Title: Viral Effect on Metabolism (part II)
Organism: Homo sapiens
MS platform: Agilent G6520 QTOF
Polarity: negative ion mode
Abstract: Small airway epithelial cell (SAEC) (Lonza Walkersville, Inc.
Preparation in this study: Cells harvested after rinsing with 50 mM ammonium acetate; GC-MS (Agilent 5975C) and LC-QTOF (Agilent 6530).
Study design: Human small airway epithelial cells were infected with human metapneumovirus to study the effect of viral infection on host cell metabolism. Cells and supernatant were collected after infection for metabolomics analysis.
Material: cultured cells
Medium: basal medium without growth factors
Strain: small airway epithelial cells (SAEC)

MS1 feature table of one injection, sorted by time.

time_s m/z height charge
750 301.097 3.5e3 -
750 471.264 3.1e3 -
750 624.404 2.2e3 -
750 299.009 2.1e3 -
750 393.192 2.1e3 -
750 323.223 2.0e3 -
750 557.330 1.9e3 -
750 415.275 1.8e3 -
750 636.357 1.8e3 -
750 541.309 1.7e3 -
750 525.296 1.6e3 -
751 470.257 5.0e3 -
751 531.288 3.3e3 -
751 365.237 3.2e3 -
751 373.205 2.9e3 -
751 512.323 2.9e3 -
751 446.251 2.8e3 -
751 499.280 2.1e3 -
751 556.322 1.9e3 -
751 299.079 1.9e3 -
751 317.100 1.9e3 -
751 117.001 1.7e3 -
752 262.076 2.3e3 -
752 365.110 2.0e3 -
752 344.987 1.8e3 -
752 397.148 1.8e3 -
752 419.236 1.7e3 -
752 319.250 1.7e3 -
752 493.306 1.6e3 -
752 361.193 1.6e3 -
753 516.292 2.9e3 -
753 87.011 2.4e3 -
753 315.113 2.3e3 -
753 155.949 1.9e3 -
753 235.182 1.8e3 -
753 469.271 1.7e3 -
753 235.112 1.6e3 -
754 248.048 2.7e3 -
754 497.282 2.4e3 -
754 491.280 2.0e3 -
